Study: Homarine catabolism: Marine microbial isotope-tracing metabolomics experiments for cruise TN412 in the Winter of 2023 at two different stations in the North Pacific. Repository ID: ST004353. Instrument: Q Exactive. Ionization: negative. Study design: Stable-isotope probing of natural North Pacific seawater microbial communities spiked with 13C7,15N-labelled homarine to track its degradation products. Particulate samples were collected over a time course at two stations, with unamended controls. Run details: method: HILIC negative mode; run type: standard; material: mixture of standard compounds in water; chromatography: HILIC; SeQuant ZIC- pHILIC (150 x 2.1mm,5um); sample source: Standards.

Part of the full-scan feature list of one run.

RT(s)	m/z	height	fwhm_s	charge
259	211.277	3.9e4	12	-
259	96.984	3.7e4	26	-
260	84.950	6.3e4	10	-
260	243.100	5.7e4	43	-
260	283.630	3.5e4	17	-
260	80.964	4.1e5	8	-
260	110.035	3.1e5	8	-
260	114.935	5.9e4	7	-
260	61.037	5.8e4	11	-
263	272.019	3.6e4	10	-
264	293.176	6.1e4	26	-
264	74.993	3.8e4	9	-
265	114.934	5.3e4	7	-
266	61.004	5.0e4	6	-
266	212.132	4.2e4	28	-
267	146.965	1.1e5	58	-
267	149.082	5.5e4	28	-
267	199.062	4.1e4	6	-
267	238.127	3.8e4	6	-
268	84.044	1.1e5	41	-
268	191.057	7.8e4	9	-
268	85.039	5.6e4	8	-
268	151.050	5.3e4	9	-
268	135.019	5.2e4	6	-
268	110.071	3.8e4	6	-
270	194.905	3.8e4	13	-
271	237.996	5.5e4	12	-
271	61.027	8.3e4	28	-
271	123.008	4.9e4	19	-
271	116.933	3.9e4	14	-
272	76.987	2.5e5	8	-
272	218.104	5.2e4	8	-
272	94.003	4.8e4	13	-
272	176.057	3.7e4	10	-
273	152.011	3.5e5	16	-
273	61.001	3.0e5	12	-
273	95.013	7.2e4	8	-
273	169.013	6.3e4	15	-
273	138.019	5.8e4	35	-
274	147.055	3.5e4	15	-
275	110.032	1.4e5	15	-
276	166.061	6.7e4	9	-
276	337.906	5.1e4	13	-
276	137.071	4.5e4	4	-
277	213.089	1.1e5	7	-
277	140.045	9.6e4	23	-
277	134.059	8.2e4	19	-
277	123.030	8.0e4	8	-
277	187.073	7.7e4	17	-
277	169.051	6.6e4	6	-
277	193.072	6.3e4	19	-
277	159.030	5.4e4	35	-
277	108.032	5.1e4	11	-
277	158.035	5.0e4	8	-
277	178.073	4.9e4	6	-
277	115.050	4.9e4	14	-
277	191.057	4.7e4	10	-
277	172.070	4.4e4	7	-
277	101.034	4.4e4	6	-
277	170.046	4.3e4	11	-
277	179.093	4.1e4	7	-
278	211.912	6.5e4	9	-
279	108.995	3.6e5	4	-
279	152.038	1.1e5	20	-
279	114.935	6.8e4	18	-
279	283.637	4.2e4	11	-
280	96.044	4.1e4	12	-
283	96.019	3.5e4	9	-
284	196.062	6.6e4	14	-
284	61.005	6.4e4	24	-
284	473.283	4.9e4	37	-
285	110.991	2.6e5	5	-
285	284.268	1.1e5	36	-
286	184.007	6.0e4	11	-
286	212.017	4.6e4	52	-
286	148.112	4.5e4	13	-
287	61.001	2.3e5	6	-
287	329.085	4.2e4	6	-
290	99.019	4.1e5	4	-
290	164.046	4.0e5	6	-
290	190.073	3.9e5	5	-
290	174.066	3.7e5	5	-
290	173.046	3.7e5	5	-
290	137.046	3.6e5	5	-
290	165.077	3.5e5	5	-
290	162.078	3.5e5	4	-
290	191.093	3.5e5	5	-
290	119.060	3.4e5	4	-
290	185.082	3.4e5	5	-
290	119.048	3.3e5	6	-
290	104.024	3.3e5	4	-
290	98.035	3.3e5	5	-
290	94.029	3.3e5	4	-
290	69.008	3.3e5	5	-
290	95.060	3.3e5	4	-
290	89.013	3.1e5	5	-
290	96.008	3.1e5	4	-
290	122.071	3.0e5	5	-
290	176.082	3.0e5	6	-
290	188.093	2.9e5	5	-
